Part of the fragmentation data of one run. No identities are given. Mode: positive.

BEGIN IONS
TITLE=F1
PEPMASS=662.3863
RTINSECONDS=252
116.075 8
197.134 9
199.111 9
217.135 7
229.159 9
230.120 13
245.119 100
246.122 16
296.204 9
298.183 13
342.188 19
397.252 28
455.276 12
468.323 9
472.304 11
496.322 20
583.337 25
593.374 8
END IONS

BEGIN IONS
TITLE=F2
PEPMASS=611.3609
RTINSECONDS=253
86.100 14
120.084 12
169.138 27
181.101 9
197.134 44
217.136 13
229.161 10
245.120 100
246.124 13
296.204 28
297.204 8
342.188 28
355.167 10
395.275 16
427.281 9
455.274 20
583.337 23
584.339 10
END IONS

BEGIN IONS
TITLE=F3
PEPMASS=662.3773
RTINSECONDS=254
104.054 12
120.083 12
199.111 15
209.101 12
211.146 14
227.104 20
229.157 17
230.115 17
244.131 20
245.116 100
298.176 11
342.183 12
344.183 12
397.241 18
494.295 11
496.315 14
583.325 17
593.361 13
END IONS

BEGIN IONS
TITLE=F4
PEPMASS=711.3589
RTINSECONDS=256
116.069 41
183.150 48
209.089 33
211.142 45
212.138 35
213.124 45
215.139 35
217.080 36
230.110 100
244.129 58
278.152 41
331.159 57
341.184 35
383.227 33
428.210 97
526.274 39
673.337 54
699.391 34
END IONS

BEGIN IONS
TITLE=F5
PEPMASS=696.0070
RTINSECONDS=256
110.069 42
116.071 82
120.081 91
171.110 47
183.148 66
201.127 41
213.120 38
226.119 100
229.155 80
244.129 51
245.114 54
284.123 39
323.167 38
331.159 65
341.179 47
360.191 61
395.226 56
428.212 93
END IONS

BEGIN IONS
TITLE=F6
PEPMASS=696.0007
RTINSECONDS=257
120.080 34
184.111 26
211.142 29
217.078 30
217.131 26
226.115 49
229.153 26
230.109 28
244.126 32
278.148 43
323.170 34
331.160 34
363.172 42
395.222 26
428.208 100
429.211 25
541.761 26
673.336 32
END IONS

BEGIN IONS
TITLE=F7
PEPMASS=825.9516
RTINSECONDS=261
169.131 24
197.128 25
199.108 19
227.101 55
230.114 30
247.125 18
296.195 32
331.159 16
344.178 100
345.182 20
454.224 16
455.261 21
583.318 44
584.321 21
626.343 25
707.401 23
725.412 41
726.419 16
END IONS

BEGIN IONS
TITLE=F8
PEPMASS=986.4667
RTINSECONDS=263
187.108 100
258.110 17
258.146 11
329.146 16
412.181 11
430.193 16
471.222 10
483.220 13
501.228 15
570.285 10
602.275 12
698.341 10
717.302 9
769.389 12
788.341 9
840.418 9
859.383 12
930.409 11
END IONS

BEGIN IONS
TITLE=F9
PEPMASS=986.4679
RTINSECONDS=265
187.070 14
187.109 100
244.137 10
245.114 19
258.107 23
258.147 13
288.115 16
329.145 16
430.193 18
483.225 21
501.225 14
602.287 14
698.352 17
769.392 14
788.349 17
827.427 10
840.434 12
859.387 10
END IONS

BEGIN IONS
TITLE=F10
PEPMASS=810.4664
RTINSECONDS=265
120.082 6
126.057 7
169.135 7
183.151 9
200.139 8
212.139 6
215.138 9
230.115 10
263.141 53
264.143 17
360.192 100
361.196 28
409.241 6
537.306 11
620.344 11
638.350 9
639.354 7
806.477 5
END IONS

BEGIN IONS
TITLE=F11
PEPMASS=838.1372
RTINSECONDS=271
120.080 9
169.133 9
197.129 9
226.118 10
245.114 100
246.117 15
340.162 16
342.180 15
453.245 14
455.264 11
472.289 10
583.325 26
584.330 12
635.352 6
638.352 11
653.364 12
654.367 6
827.428 11
END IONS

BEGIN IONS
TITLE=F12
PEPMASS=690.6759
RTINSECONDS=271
120.081 59
195.115 47
199.107 31
226.119 54
229.155 31
269.107 65
278.148 47
296.158 36
323.175 46
326.207 33
331.161 60
367.239 33
380.170 46
381.174 34
428.215 100
428.701 31
429.215 53
573.309 35
END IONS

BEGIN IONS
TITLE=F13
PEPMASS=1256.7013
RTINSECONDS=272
245.113 100
340.163 16
355.160 20
373.174 19
453.242 19
455.262 33
583.322 60
584.326 18
635.353 22
636.345 16
653.357 44
654.365 16
827.430 75
828.435 46
829.430 14
927.501 13
1032.614 15
1033.630 12
END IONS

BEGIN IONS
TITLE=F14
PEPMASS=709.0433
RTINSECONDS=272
86.096 36
110.074 34
155.082 26
183.113 40
183.148 47
184.116 28
199.111 35
200.141 100
201.124 33
211.147 42
217.137 28
228.133 31
230.112 33
245.121 26
428.222 25
537.312 35
633.333 41
633.661 26
END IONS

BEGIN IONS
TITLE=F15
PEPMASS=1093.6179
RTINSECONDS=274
199.107 9
227.102 26
229.118 8
245.118 6
247.128 9
342.179 8
344.183 100
345.185 22
454.231 7
455.262 7
583.323 22
584.332 8
638.350 8
865.482 7
926.500 41
927.505 26
1032.606 10
1033.608 7
END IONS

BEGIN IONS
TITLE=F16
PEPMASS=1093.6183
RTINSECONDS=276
199.107 15
227.103 32
229.117 12
247.133 9
342.183 10
344.181 100
345.184 20
346.187 7
455.265 7
472.288 6
583.324 20
584.324 12
585.330 7
865.478 9
866.475 6
926.499 36
927.499 28
1025.566 8
END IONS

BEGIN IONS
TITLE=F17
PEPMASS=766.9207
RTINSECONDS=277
169.136 33
183.146 31
199.106 30
229.116 36
245.128 34
296.196 30
310.138 41
342.178 38
344.182 90
381.212 42
409.207 100
455.262 42
472.291 29
480.280 46
508.275 62
509.277 37
583.319 96
584.332 34
END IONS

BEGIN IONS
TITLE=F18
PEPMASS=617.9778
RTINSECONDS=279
110.072 43
120.080 36
129.104 32
147.075 35
183.088 37
183.147 34
184.074 37
211.138 37
229.153 37
235.115 58
244.126 99
266.124 44
341.176 90
363.168 100
367.225 38
500.227 35
539.996 44
608.330 37
END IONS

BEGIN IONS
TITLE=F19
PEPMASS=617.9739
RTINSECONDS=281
116.072 27
120.079 29
121.082 27
129.102 29
147.077 53
156.070 32
227.096 31
235.112 29
244.125 85
245.133 41
259.131 26
266.120 27
278.147 70
341.175 100
342.176 44
363.169 29
540.001 26
558.273 28
END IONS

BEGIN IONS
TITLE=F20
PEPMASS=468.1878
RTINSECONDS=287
95.013 26
102.091 21
116.070 19
161.047 11
212.128 25
227.104 11
229.072 25
233.190 14
234.190 12
235.116 16
240.043 11
257.067 60
258.052 25
269.067 12
325.130 100
326.135 20
353.125 14
468.189 37
END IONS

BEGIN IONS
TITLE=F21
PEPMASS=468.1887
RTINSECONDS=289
95.014 26
110.072 13
116.070 17
172.099 14
186.072 14
212.051 11
212.129 23
217.106 11
229.073 12
230.060 11
240.047 11
257.067 38
258.052 18
271.103 11
325.129 100
326.131 20
465.198 18
468.188 27
END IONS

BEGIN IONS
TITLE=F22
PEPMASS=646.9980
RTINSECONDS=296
110.070 84
120.083 52
195.112 38
198.123 33
226.120 61
235.121 60
249.098 31
266.125 59
278.147 36
323.171 43
331.161 77
363.182 34
395.232 35
419.719 32
428.215 100
500.239 30
558.282 31
616.834 48
END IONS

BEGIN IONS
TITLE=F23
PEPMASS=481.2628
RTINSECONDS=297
84.045 10
133.113 10
146.063 10
173.108 10
183.148 13
188.072 19
189.072 10
227.146 11
241.083 12
251.145 11
296.131 10
314.066 11
319.092 10
326.186 10
378.198 10
431.706 10
457.257 11
481.263 100
END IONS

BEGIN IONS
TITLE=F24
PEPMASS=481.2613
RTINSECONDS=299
92.064 10
101.074 10
122.101 10
129.103 14
130.069 9
172.096 13
180.059 9
226.120 11
226.163 9
244.130 9
275.109 9
296.315 10
330.692 9
335.132 11
357.972 11
382.127 11
444.713 9
481.264 100
END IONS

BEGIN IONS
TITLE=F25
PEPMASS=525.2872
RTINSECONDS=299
91.057 9
116.074 15
133.084 10
136.044 9
138.066 11
171.076 9
172.100 11
173.093 9
213.217 9
226.152 14
281.147 10
371.187 10
374.849 10
421.218 9
424.693 9
463.499 10
516.289 11
525.290 100
END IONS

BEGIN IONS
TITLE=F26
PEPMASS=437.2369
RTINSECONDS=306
101.071 16
110.070 24
129.105 27
134.090 13
167.090 20
172.098 21
182.087 13
183.068 17
214.066 17
215.086 19
219.098 21
225.069 15
226.072 22
248.124 15
254.019 17
266.128 18
280.149 17
437.238 100
END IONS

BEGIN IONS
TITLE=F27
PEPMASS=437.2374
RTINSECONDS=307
110.074 11
166.041 11
172.098 15
183.146 15
195.059 16
197.075 16
207.074 11
225.168 16
226.117 11
256.136 10
269.110 11
280.145 21
286.160 10
287.072 10
294.939 10
329.097 12
377.105 11
437.238 100
END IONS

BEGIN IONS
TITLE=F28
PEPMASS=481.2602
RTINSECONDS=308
84.966 11
105.035 23
107.091 10
130.089 14
137.078 10
153.063 10
172.107 17
175.114 15
184.139 12
188.073 13
228.091 12
240.140 11
254.098 20
307.126 11
322.246 10
455.727 10
474.710 11
481.265 100
END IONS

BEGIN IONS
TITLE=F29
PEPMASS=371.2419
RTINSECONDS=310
139.044 6
163.104 6
165.013 6
177.018 6
186.076 8
187.072 6
205.966 9
244.132 6
259.132 6
265.130 7
266.129 8
273.138 9
278.893 6
297.974 6
300.150 6
329.197 13
341.237 9
371.240 100
END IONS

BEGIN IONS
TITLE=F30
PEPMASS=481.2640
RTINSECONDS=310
101.076 11
105.033 16
109.079 14
110.073 19
127.092 12
139.054 11
156.080 11
172.099 18
210.008 11
213.124 11
246.128 11
255.106 14
300.013 11
305.099 12
329.162 12
337.918 11
416.913 11
481.265 100
END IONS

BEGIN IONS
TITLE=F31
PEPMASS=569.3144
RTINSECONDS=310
86.098 11
99.044 10
102.058 13
110.071 16
120.086 10
122.071 11
129.104 17
134.067 13
138.078 10
183.153 16
196.116 11
207.117 11
266.129 12
313.207 13
390.996 10
391.202 15
512.985 11
569.315 100
END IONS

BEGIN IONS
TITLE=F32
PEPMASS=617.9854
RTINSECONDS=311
110.072 25
120.083 34
147.079 26
148.081 22
167.122 27
195.114 29
227.098 20
235.123 24
244.130 99
245.135 22
259.132 40
278.153 30
341.183 100
367.247 23
485.250 22
526.267 30
540.010 33
607.825 22
END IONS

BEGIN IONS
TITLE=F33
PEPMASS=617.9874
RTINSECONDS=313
84.048 23
110.074 38
120.082 36
130.049 19
147.077 23
155.094 21
195.114 20
217.135 18
235.119 26
244.129 100
245.130 21
266.129 39
278.153 21
341.185 83
342.186 20
363.178 38
455.982 18
567.798 19
END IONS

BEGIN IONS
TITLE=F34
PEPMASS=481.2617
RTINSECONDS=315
102.096 8
110.071 13
123.081 9
129.067 10
149.119 8
158.087 11
181.100 9
211.072 9
221.113 15
225.033 9
252.125 8
280.096 9
296.039 8
321.002 10
338.178 8
393.145 9
478.212 8
481.262 100
END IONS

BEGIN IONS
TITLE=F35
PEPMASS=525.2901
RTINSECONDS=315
84.081 14
88.076 8
130.049 7
166.062 13
172.098 15
265.115 7
274.153 9
295.991 7
298.175 8
309.049 7
328.229 8
337.115 8
345.170 7
392.263 7
392.865 7
425.723 8
469.274 9
525.291 100
END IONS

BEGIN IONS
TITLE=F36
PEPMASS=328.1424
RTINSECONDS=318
97.066 24
148.089 22
208.101 40
209.106 35
215.109 40
233.005 23
238.112 100
239.119 38
245.116 91
245.141 21
250.122 24
259.120 31
266.123 24
268.122 64
277.123 22
285.116 40
298.128 60
303.078 22
END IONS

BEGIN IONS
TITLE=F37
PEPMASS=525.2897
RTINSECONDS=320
88.039 12
99.058 8
202.110 9
217.092 9
253.168 9
286.029 9
288.147 9
294.168 9
295.126 10
302.141 9
348.079 10
356.804 9
363.136 10
382.288 9
412.134 9
422.431 9
506.312 8
525.290 100
END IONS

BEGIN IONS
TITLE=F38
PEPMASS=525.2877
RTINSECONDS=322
110.073 8
121.089 10
130.051 10
151.092 8
175.122 9
176.041 8
185.071 12
202.133 8
248.115 8
259.151 8
263.125 8
272.077 8
287.114 9
311.131 8
392.121 9
400.657 8
422.221 8
525.290 100
END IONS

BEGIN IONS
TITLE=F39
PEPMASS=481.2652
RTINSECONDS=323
110.071 8
136.934 8
146.059 24
153.068 8
161.097 24
162.098 13
176.112 8
188.072 50
199.111 8
229.116 8
235.054 10
340.419 8
390.037 9
398.107 8
401.171 9
440.244 8
479.326 8
481.263 100
END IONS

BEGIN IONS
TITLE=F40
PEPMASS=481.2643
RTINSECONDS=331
112.087 7
125.003 7
129.071 8
135.033 7
140.071 10
147.114 7
165.171 7
202.981 8
253.101 7
269.104 7
281.078 7
326.007 8
372.268 7
400.168 10
410.694 8
423.686 7
424.194 7
481.263 100
END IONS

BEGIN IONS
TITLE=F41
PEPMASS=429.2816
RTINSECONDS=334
82.040 6
84.083 5
110.071 7
133.974 5
171.112 5
172.095 10
188.152 5
249.056 5
256.120 6
266.956 5
275.183 5
306.047 5
325.074 5
336.111 5
358.009 5
359.210 5
387.232 14
429.284 100
END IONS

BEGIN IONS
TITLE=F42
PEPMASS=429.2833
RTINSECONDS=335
93.077 5
102.056 5
110.071 6
114.091 5
118.137 5
130.085 6
174.032 5
201.096 4
212.089 6
219.103 4
271.110 5
294.195 4
311.103 8
317.129 5
332.227 5
362.193 5
387.239 13
429.284 100
END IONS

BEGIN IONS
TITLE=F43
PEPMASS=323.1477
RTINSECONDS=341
109.066 8
112.087 9
120.078 8
125.098 9
141.072 8
180.126 8
201.105 9
208.059 10
215.035 8
237.061 9
251.128 42
251.165 9
279.188 8
283.225 8
291.110 8
301.113 8
321.222 8
323.147 100
END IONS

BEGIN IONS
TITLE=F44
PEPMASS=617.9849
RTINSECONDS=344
84.083 38
110.071 45
120.083 64
129.071 34
147.075 58
181.047 36
195.111 43
235.116 35
236.119 40
244.129 41
245.131 47
266.124 47
315.150 50
341.184 100
397.225 41
405.731 40
540.011 56
615.365 33
END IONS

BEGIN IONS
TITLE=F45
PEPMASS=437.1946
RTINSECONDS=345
84.047 29
130.064 20
131.086 23
133.067 20
161.096 29
172.105 19
190.124 21
214.045 30
223.096 20
227.146 21
277.116 22
317.060 20
329.169 25
331.206 19
339.700 23
395.233 20
415.004 25
437.194 100
END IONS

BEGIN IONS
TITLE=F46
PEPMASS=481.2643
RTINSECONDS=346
115.131 10
159.027 9
181.093 9
203.111 9
205.142 10
254.100 10
256.131 9
258.039 14
261.184 9
285.139 10
295.205 9
299.105 8
302.093 9
306.051 8
315.142 10
317.047 9
333.973 9
481.264 100
END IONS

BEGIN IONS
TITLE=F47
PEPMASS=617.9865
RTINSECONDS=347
104.054 51
147.081 64
165.821 46
235.121 55
244.132 97
266.128 70
296.165 70
340.668 51
341.182 100
363.179 82
367.239 50
377.223 55
397.167 51
419.724 62
420.726 49
468.258 49
498.278 51
558.287 58
END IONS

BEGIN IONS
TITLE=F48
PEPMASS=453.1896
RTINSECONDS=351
110.071 13
119.085 12
130.083 16
131.050 13
156.079 12
161.098 14
211.040 13
242.023 11
278.279 12
283.121 11
332.083 12
341.166 11
405.050 12
435.216 17
437.182 11
437.729 13
451.217 25
453.188 100
END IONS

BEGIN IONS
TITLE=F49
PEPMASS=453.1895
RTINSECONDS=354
110.073 9
110.976 13
119.091 10
129.103 9
158.080 19
174.912 9
226.108 18
226.958 10
235.872 10
239.116 9
244.127 12
249.107 27
255.123 9
267.074 9
282.109 9
319.119 20
366.222 12
453.191 100
END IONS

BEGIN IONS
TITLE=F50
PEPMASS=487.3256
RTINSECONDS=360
87.049 17
140.029 12
158.083 18
172.097 19
172.980 13
219.961 11
229.150 11
234.148 13
250.081 12
267.093 12
277.233 12
281.209 11
329.151 11
341.054 12
346.942 12
406.765 12
430.821 13
487.325 100
END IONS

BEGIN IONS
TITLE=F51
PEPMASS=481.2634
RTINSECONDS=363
86.099 6
87.045 8
101.950 6
153.070 6
165.090 8
172.098 24
215.088 7
220.070 6
235.167 5
238.057 7
241.140 5
254.108 9
293.071 6
309.710 5
316.134 6
374.154 6
384.803 5
481.263 100
END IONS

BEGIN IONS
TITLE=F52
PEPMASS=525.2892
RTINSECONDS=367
87.049 8
143.115 8
182.079 8
223.126 8
233.227 9
235.119 8
242.141 8
249.066 8
249.110 13
250.946 8
258.119 8
269.147 9
327.149 8
427.217 8
433.675 9
456.198 8
460.057 8
525.291 100
END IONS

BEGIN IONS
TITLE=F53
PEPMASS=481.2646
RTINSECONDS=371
82.984 7
110.069 7
113.101 9
155.009 7
166.870 7
172.099 16
186.964 7
223.132 8
254.099 12
263.067 8
266.911 6
268.111 12
282.089 8
350.263 7
444.199 7
452.677 8
479.205 8
481.261 100
END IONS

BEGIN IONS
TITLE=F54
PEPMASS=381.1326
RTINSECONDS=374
84.082 7
103.057 6
110.072 6
129.069 7
143.939 6
195.057 7
219.021 7
226.037 7
245.107 7
270.103 7
279.126 6
290.047 7
291.128 7
297.179 6
315.064 10
347.094 7
373.059 7
381.131 100
END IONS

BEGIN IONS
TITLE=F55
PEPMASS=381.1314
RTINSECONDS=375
84.966 6
112.074 7
120.977 6
149.063 9
165.138 6
187.007 6
214.063 6
219.174 7
224.974 6
261.718 6
271.070 8
301.044 12
313.003 12
319.055 10
323.128 6
331.223 7
343.171 7
381.130 100
END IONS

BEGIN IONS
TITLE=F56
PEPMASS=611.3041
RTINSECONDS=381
149.061 11
295.062 14
331.186 16
331.221 11
335.156 13
351.125 19
353.129 9
387.054 43
388.059 13
441.118 10
443.117 79
444.119 19
497.190 10
499.179 100
500.181 40
555.242 55
556.244 23
611.301 33
END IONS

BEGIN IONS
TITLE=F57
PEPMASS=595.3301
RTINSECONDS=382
86.096 12
147.084 12
221.099 11
250.907 12
317.142 27
318.143 24
324.173 15
335.155 100
336.157 32
342.144 12
353.166 66
354.167 30
445.221 11
452.841 12
470.359 11
471.912 11
539.273 25
595.337 24
END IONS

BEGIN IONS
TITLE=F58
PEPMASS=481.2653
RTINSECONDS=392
112.074 9
130.083 11
154.132 9
158.086 6
159.057 7
164.077 7
172.097 25
173.100 8
186.111 6
202.053 8
253.091 7
254.110 15
267.984 8
306.113 6
321.119 7
342.159 7
454.171 7
481.262 100
END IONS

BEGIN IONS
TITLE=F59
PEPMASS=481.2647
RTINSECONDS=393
81.070 8
109.102 8
113.074 6
130.067 7
130.086 7
142.023 7
172.096 14
211.144 11
212.095 14
227.090 6
245.151 6
290.145 6
307.015 7
312.283 6
331.026 6
368.050 8
435.175 6
481.266 100
END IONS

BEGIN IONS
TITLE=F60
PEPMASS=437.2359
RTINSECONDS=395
74.901 10
110.067 9
115.975 9
123.903 9
130.088 15
130.964 9
164.924 9
172.097 13
176.121 10
226.102 9
239.178 9
239.814 10
273.206 9
292.149 11
315.142 11
340.676 9
393.090 9
437.237 100
END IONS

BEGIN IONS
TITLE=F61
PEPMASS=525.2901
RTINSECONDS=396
53.966 7
152.984 5
158.959 5
177.055 5
181.010 6
203.097 5
239.131 5
240.081 5
268.127 5
291.199 5
299.834 6
352.271 6
370.200 12
427.057 6
463.979 6
479.217 6
519.235 6
525.289 100
END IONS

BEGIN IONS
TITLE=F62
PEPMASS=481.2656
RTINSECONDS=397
130.026 7
130.046 8
135.000 8
172.097 15
172.123 7
177.055 7
185.115 11
197.124 7
254.099 10
269.120 8
309.133 7
331.225 7
335.133 7
336.163 10
344.004 8
447.031 7
479.207 9
481.263 100
END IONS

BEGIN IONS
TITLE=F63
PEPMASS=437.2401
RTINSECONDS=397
129.112 8
153.053 7
170.154 7
172.099 7
179.108 7
181.075 8
184.069 7
201.051 8
213.104 8
248.956 7
303.151 7
315.053 7
320.133 7
339.832 7
353.238 7
395.371 6
402.227 8
437.236 100
END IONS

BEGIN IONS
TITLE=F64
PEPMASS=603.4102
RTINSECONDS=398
86.097 5
172.113 6
189.164 6
248.123 6
313.197 7
321.241 6
331.243 6
335.155 5
337.090 6
404.099 6
408.928 7
420.233 6
427.164 6
500.701 6
517.534 6
522.329 6
537.189 6
603.412 100
END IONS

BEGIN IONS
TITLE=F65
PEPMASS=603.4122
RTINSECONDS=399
127.061 9
173.092 9
265.148 10
305.207 10
310.169 9
311.234 12
331.208 9
337.258 9
338.102 9
378.663 10
416.667 9
465.133 10
468.509 9
493.174 9
546.314 10
562.366 11
566.839 9
603.412 100
END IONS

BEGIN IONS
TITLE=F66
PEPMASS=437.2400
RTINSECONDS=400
87.059 7
102.056 9
158.079 7
171.967 7
172.102 22
179.149 7
209.136 7
212.090 17
238.073 8
239.237 7
303.125 7
303.146 7
322.157 8
333.088 8
371.152 9
435.225 8
435.269 9
437.237 100
END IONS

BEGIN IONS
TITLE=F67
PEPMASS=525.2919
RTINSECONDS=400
86.062 8
106.073 9
109.100 9
117.076 9
129.117 9
144.988 8
172.098 21
186.921 8
194.952 8
201.125 8
223.165 8
269.976 8
270.983 8
278.068 8
283.042 10
307.197 10
312.972 8
525.292 100
END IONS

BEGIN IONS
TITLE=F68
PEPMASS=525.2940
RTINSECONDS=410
51.918 7
110.979 6
172.104 6
189.126 6
214.066 6
240.083 6
241.054 6
241.076 6
279.189 6
305.086 6
306.219 11
312.184 8
345.049 7
350.312 6
381.213 8
408.282 6
424.007 6
525.292 100
END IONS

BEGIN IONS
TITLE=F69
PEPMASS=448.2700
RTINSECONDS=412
87.044 14
107.070 12
140.070 11
147.010 13
191.030 13
192.920 13
199.047 14
207.994 12
217.899 13
246.042 12
276.123 14
293.201 12
305.989 13
368.284 13
388.245 32
389.247 14
406.188 12
448.270 100
END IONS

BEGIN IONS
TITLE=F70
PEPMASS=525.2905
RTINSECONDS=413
84.045 7
130.087 12
133.062 8
147.116 7
148.107 9
172.096 16
207.115 7
215.179 7
235.183 7
251.949 9
289.141 6
293.082 7
311.013 6
314.659 7
355.702 6
357.154 6
523.322 10
525.289 100
END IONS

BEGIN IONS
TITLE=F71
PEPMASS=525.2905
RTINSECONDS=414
110.072 7
130.090 6
158.082 9
162.116 7
172.100 11
187.057 6
193.050 6
211.096 6
230.093 6
253.111 6
266.120 6
269.156 6
283.193 6
299.202 6
384.254 7
457.313 6
523.256 8
525.294 100
END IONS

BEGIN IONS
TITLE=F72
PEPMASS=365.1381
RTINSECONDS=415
101.061 9
105.034 22
109.077 9
121.105 10
126.993 10
150.153 10
172.106 10
181.035 10
186.039 10
202.122 9
250.006 9
257.147 9
289.114 9
317.253 9
322.250 9
323.172 9
325.147 9
365.136 100
END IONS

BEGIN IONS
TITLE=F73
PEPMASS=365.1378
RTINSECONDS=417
156.080 9
172.134 8
185.004 9
192.106 9
209.113 8
241.124 8
243.104 11
244.109 12
248.853 8
270.146 10
271.091 9
275.099 8
329.202 9
335.260 8
347.257 9
355.128 9
363.275 12
365.138 100
END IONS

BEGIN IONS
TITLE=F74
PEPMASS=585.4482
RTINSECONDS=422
96.044 14
97.028 12
115.055 11
126.056 25
128.046 11
144.067 100
145.069 12
216.203 11
292.239 14
304.228 26
311.235 12
322.238 66
352.249 33
353.251 13
365.134 20
370.265 24
438.212 11
583.287 13
END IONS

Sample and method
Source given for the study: environmental samples
Acquired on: maXis
Preparation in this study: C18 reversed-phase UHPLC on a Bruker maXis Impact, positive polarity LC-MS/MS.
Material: bacterial isolate
Setting: cave
Title: Cave Bacteria Metabolic Profiling
MassIVE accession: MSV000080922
